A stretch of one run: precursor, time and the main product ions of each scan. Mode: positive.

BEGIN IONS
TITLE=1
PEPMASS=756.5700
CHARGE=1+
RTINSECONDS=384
297.0959 100
279.0857 42
353.1600 30
235.0963 24
207.1024 13
233.0806 12
189.0909 11
465.4150 7
261.0740 6
372.6897 6
END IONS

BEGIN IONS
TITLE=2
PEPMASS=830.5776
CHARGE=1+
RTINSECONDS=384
830.5768 100
288.1592 15
334.1657 14
770.5510 14
260.1653 8
306.1706 5
658.4280 5
742.0727 5
270.1493 4
771.1992 4
END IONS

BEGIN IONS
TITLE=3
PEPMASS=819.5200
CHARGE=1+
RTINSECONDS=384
819.5210 100
323.1125 45
305.1019 36
259.0979 31
287.0920 24
245.0810 14
231.1011 13
759.5000 12
277.1071 9
241.0852 8
END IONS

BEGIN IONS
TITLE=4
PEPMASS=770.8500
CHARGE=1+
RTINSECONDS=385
226.9519 100
158.9643 51
362.9265 25
90.9767 24
430.9133 6
697.2422 3
111.0988 3
504.3683 3
147.1855 3
END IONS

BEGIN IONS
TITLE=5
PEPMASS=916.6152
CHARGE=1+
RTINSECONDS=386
916.6147 100
296.1649 13
342.1699 11
314.1755 11
268.1697 9
332.1866 9
815.3809 7
244.9516 7
395.1038 7
102.8742 6
END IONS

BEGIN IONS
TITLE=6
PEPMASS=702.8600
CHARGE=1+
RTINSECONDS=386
226.9520 100
158.9642 55
90.9767 42
362.9265 17
430.9116 3
595.0120 3
383.6798 3
113.0289 3
507.8810 3
221.0248 3
END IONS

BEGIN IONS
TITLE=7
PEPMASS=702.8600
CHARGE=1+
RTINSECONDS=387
226.9517 100
158.9644 44
90.9767 40
362.9264 19
294.9395 4
140.0425 3
222.2424 2
308.9706 2
126.9916 2
END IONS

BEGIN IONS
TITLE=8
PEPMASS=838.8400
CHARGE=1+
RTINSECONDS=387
226.9516 100
158.9642 50
90.9766 26
362.9270 18
430.9140 18
294.9389 5
589.0973 3
116.8376 3
END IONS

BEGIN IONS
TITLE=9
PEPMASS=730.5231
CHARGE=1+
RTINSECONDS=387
730.5239 100
391.2823 53
477.3203 23
294.1327 17
312.1436 8
417.2991 7
279.1578 4
618.4034 4
164.1083 2
513.0961 2
END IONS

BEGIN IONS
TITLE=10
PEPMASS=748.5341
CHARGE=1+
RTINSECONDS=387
689.5176 100
228.0876 29
98.0599 24
200.0918 16
577.3904 11
182.0815 10
667.5284 8
425.1044 8
541.8217 8
435.0333 8
END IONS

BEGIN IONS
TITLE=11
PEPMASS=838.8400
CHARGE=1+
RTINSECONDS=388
226.9517 100
158.9643 43
90.9768 27
362.9262 21
430.9170 18
294.9377 4
614.2666 3
137.8897 2
187.1041 2
320.3171 2
END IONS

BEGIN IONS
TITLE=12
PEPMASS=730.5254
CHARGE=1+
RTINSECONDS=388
730.5231 100
391.2825 60
294.1341 38
477.3187 32
312.1438 13
417.2985 12
171.0659 10
220.1346 4
266.1381 4
248.1285 4
END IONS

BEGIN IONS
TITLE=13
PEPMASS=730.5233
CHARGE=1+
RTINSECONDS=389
391.2826 100
730.5235 92
294.1333 78
477.3193 59
312.1436 27
417.2983 17
171.0652 16
305.1718 12
279.1563 11
365.1945 11
END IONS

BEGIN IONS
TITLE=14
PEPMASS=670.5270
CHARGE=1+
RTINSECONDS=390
253.0708 100
181.0497 48
209.0811 36
163.0753 25
309.1328 24
235.0609 20
207.0652 18
327.1441 12
181.0860 7
271.0811 7
END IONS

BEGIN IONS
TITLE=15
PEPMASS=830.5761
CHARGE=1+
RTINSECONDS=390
830.5767 100
288.1583 19
770.5536 19
242.1547 16
334.1648 15
486.2834 13
270.1498 12
316.1547 9
598.4078 7
710.5347 7
END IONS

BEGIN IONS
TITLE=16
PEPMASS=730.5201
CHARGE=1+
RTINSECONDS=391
730.5233 100
293.1721 46
250.1439 32
208.1334 24
391.2852 5
179.1034 5
294.1331 4
234.8729 3
460.1844 3
99.0328 3
END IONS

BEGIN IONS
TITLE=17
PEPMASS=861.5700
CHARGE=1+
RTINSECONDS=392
861.5721 100
801.5397 21
689.4193 20
577.2983 6
402.9370 5
700.4199 5
708.0590 5
844.0363 4
275.0051 4
509.4338 4
END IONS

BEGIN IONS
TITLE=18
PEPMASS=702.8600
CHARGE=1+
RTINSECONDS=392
226.9519 100
158.9642 53
90.9767 44
362.9255 22
294.9387 3
186.8440 2
285.7340 2
328.6952 2
END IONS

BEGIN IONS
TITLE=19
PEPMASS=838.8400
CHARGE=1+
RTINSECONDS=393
226.9518 100
158.9641 55
362.9262 23
90.9766 21
430.9136 16
684.4526 3
688.2400 3
638.3302 3
215.8948 3
219.2292 2
END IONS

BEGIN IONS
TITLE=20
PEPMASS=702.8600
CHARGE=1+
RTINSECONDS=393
226.9520 100
158.9641 49
90.9767 41
362.9270 22
430.9121 3
294.9392 3
512.4758 3
515.3378 3
512.3961 2
96.9887 2
END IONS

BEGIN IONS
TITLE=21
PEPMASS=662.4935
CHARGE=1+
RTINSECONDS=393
662.4882 100
420.3096 11
550.3682 11
308.1823 4
337.1617 4
500.3718 3
358.8817 3
136.0620 3
329.0777 3
430.7738 3
END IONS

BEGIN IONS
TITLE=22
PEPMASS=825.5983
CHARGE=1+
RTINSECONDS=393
825.5956 100
477.3177 48
317.2218 26
486.3578 15
371.1963 8
360.9112 7
180.9416 7
171.0370 6
289.8694 6
218.7980 6
END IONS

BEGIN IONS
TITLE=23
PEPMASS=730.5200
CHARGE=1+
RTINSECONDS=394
730.5239 100
250.1440 45
293.1726 43
208.1338 35
294.1326 3
267.1566 3
174.0392 3
305.9868 3
456.9993 3
302.6992 3
END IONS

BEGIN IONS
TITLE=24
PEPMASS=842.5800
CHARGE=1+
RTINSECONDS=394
842.5770 100
300.1581 22
282.1484 17
346.1658 16
254.1537 16
318.1711 12
782.5601 12
272.1655 10
386.1582 7
610.4084 7
END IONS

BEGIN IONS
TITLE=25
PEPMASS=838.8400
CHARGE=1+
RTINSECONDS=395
226.9518 100
158.9643 40
90.9767 27
362.9277 27
430.9139 18
364.1747 4
294.9389 3
830.7960 2
345.9423 2
136.9329 2
END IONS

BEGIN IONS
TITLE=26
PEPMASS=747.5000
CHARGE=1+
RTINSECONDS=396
747.5015 100
251.0914 42
205.0861 29
269.1019 23
233.0807 17
687.4811 12
187.0753 10
159.0803 7
177.0914 7
575.3574 6
END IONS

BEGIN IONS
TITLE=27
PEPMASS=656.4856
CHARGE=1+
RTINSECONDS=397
656.4869 100
544.3607 25
432.2357 15
320.1107 4
370.2350 2
388.2460 1
414.2231 1
258.1102 1
500.3678 1
302.1025 1
END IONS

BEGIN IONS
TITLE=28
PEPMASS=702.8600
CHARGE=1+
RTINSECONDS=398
226.9519 100
158.9643 52
90.9767 32
362.9290 18
294.9390 4
620.6218 3
660.5347 3
508.6048 3
370.6505 3
222.2833 2
END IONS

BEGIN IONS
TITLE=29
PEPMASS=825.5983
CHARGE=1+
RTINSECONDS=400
825.5973 100
388.2458 95
345.2177 72
303.2063 39
317.2230 34
389.2067 25
477.3198 25
317.1877 7
194.1178 6
653.4523 5
END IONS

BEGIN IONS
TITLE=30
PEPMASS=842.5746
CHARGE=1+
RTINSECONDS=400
842.5762 100
300.1597 21
346.1658 18
282.1495 11
782.5532 11
254.1547 11
610.4082 4
364.1755 4
318.1714 4
730.4565 3
END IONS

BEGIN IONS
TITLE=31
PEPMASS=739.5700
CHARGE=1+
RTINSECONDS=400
575.4293 100
739.5735 52
463.3069 14
391.2816 10
569.3477 5
91.9255 4
END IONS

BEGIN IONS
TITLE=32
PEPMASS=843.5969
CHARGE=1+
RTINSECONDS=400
843.5944 100
783.5854 41
305.1491 20
277.1548 12
300.1588 9
219.1754 5
761.6067 5
671.4459 4
323.1594 4
259.1457 4
END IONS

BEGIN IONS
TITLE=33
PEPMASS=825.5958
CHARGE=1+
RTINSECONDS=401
388.2470 100
345.2181 99
825.5955 67
303.2066 45
477.3172 18
317.2216 13
317.1873 5
91.9251 4
398.1335 4
276.1208 4
END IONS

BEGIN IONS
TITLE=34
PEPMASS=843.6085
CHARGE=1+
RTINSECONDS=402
843.5999 100
783.5864 52
305.1492 23
277.1544 17
761.5986 13
671.4464 6
323.1599 5
649.4792 4
193.1340 4
259.1448 4
END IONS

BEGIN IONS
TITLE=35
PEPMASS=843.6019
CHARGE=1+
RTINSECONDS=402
843.6016 100
783.5876 47
305.1487 15
277.1535 11
761.6049 7
810.3799 5
649.4775 4
581.9993 4
259.1444 4
323.1583 4
END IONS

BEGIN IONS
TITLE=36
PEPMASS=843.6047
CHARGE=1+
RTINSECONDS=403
843.6010 100
783.5854 49
277.1553 22
193.1336 18
305.1496 17
323.1628 11
231.1494 6
671.4667 6
649.4827 5
295.1634 5
END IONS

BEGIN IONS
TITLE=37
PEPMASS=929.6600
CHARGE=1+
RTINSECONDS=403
929.6725 100
869.6187 25
321.1804 10
870.7728 8
675.5017 8
303.1686 7
325.6692 6
250.0678 6
END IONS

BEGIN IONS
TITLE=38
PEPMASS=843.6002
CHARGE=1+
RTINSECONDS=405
843.6022 100
783.5867 60
305.1480 28
323.1595 10
761.5996 8
277.1531 8
231.1474 7
259.1455 7
727.9841 6
407.2950 6
END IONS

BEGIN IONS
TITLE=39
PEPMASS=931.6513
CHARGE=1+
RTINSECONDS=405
931.6473 100
259.0964 19
323.1130 17
871.6288 8
287.0929 6
277.1068 6
331.6794 6
231.1015 6
503.0932 5
119.8538 5
END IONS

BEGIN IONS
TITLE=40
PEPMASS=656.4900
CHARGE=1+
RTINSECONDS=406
656.4869 100
544.3586 24
432.2356 14
630.9301 4
616.4192 4
642.1693 3
179.1708 3
611.8427 3
83.9802 3
END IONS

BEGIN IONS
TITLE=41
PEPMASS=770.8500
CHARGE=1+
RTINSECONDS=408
226.9520 100
158.9643 50
90.9767 34
362.9274 22
430.9154 8
294.9396 3
391.0053 2
90.8590 2
327.0405 2
118.1471 2
END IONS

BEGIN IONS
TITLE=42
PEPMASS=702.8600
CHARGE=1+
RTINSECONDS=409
226.9520 100
158.9644 48
90.9768 39
362.9273 20
294.9396 4
430.9159 3
91.9308 3
291.8802 2
671.9673 2
455.0746 2
END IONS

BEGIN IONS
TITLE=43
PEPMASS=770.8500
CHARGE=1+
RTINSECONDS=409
226.9519 100
158.9644 53
90.9767 34
362.9269 26
430.9143 8
566.9982 2
427.4785 2
294.9392 2
302.7185 2
END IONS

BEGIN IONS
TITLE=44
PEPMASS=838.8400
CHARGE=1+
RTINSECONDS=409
226.9520 100
158.9643 47
90.9768 25
362.9267 23
430.9140 17
598.7609 3
294.9405 3
738.3933 3
347.8199 3
357.3597 2
END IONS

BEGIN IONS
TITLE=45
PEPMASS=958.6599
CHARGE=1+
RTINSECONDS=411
958.6592 100
898.6462 11
296.1633 11
388.1761 8
406.1869 8
614.3646 6
727.5978 6
901.1098 6
834.5092 6
726.4806 6
END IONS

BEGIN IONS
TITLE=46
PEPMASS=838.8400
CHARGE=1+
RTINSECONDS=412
226.9520 100
158.9645 41
362.9266 26
90.9767 19
430.9140 12
294.9392 7
706.6083 2
707.8444 2
278.7275 1
83.9686 1
END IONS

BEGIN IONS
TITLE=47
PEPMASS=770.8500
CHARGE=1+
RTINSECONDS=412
226.9520 100
158.9645 48
90.9768 35
362.9268 23
430.9140 9
553.8454 2
112.9813 2
236.0393 2
185.2063 1
END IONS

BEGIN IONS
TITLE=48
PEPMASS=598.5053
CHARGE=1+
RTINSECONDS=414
181.0496 100
199.0602 46
109.0651 31
460.2882 5
307.3328 4
275.9325 4
END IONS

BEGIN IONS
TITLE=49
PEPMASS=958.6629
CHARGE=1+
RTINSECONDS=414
958.6621 100
296.1642 21
342.1714 20
314.1753 10
324.1604 8
552.2119 7
406.1840 6
388.1740 6
726.4949 6
357.8971 5
END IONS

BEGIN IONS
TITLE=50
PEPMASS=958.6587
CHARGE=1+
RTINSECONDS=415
958.6624 100
314.1759 22
296.1644 20
898.6282 20
406.1864 20
370.1660 8
342.1713 7
268.1693 7
726.4971 7
683.5354 5
END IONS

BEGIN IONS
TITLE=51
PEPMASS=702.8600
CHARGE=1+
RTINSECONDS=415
226.9522 100
158.9643 53
90.9768 38
362.9273 18
294.9396 7
430.9140 2
271.7801 2
76.1113 2
END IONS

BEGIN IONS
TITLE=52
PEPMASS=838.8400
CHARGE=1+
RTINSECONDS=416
226.9520 100
158.9644 42
90.9768 29
362.9266 19
430.9125 16
294.9396 7
226.9295 4
498.9035 2
572.7014 2
692.2243 2
END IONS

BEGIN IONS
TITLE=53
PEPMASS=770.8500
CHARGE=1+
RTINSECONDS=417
226.9518 100
158.9643 54
90.9768 38
362.9273 21
430.9144 10
294.9384 6
428.1148 2
198.8224 2
709.9452 2
288.2740 2
END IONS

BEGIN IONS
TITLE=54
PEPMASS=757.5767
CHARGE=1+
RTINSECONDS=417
757.5751 100
515.3801 15
645.4499 13
431.2547 12
319.1261 4
432.2374 4
376.2491 4
246.1094 3
459.0444 2
121.8643 2
END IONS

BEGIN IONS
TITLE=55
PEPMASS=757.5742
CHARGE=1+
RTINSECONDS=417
757.5764 100
515.3839 18
431.2504 13
645.4474 13
432.2394 7
319.1276 6
358.2375 4
376.2475 3
320.1126 2
404.2487 2
END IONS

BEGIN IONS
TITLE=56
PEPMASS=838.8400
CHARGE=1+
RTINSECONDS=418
226.9521 100
158.9644 41
90.9768 30
362.9277 21
430.9148 15
294.9388 2
776.4086 2
775.5435 2
249.9024 2
127.9661 2
END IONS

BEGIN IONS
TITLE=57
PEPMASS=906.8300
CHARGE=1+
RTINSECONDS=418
226.9519 100
158.9644 51
90.9767 33
362.9273 28
430.9133 27
597.3477 3
279.0974 3
730.4316 3
225.0642 3
END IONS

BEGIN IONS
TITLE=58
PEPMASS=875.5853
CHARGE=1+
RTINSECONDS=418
875.5858 100
259.0965 38
323.1125 27
305.1011 24
231.1019 9
277.1074 8
241.0860 5
75.9308 4
418.7817 4
127.9328 4
END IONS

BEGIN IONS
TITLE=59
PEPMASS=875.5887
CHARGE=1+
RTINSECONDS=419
875.5850 100
259.0959 30
305.1017 27
323.1137 22
815.5674 13
277.1072 6
261.1127 5
287.0900 5
703.4467 4
231.1012 4
END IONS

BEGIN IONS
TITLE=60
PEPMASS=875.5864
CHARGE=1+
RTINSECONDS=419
875.5869 100
259.0969 57
305.1012 40
323.1123 29
213.0916 25
231.1011 24
287.0920 24
277.1073 19
815.5662 18
241.0864 16
END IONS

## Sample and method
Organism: Bacillus subtilis
MS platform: Q Exactive
Medium: LB
Project: Bacilus subtilis fungus interaction II
Tags: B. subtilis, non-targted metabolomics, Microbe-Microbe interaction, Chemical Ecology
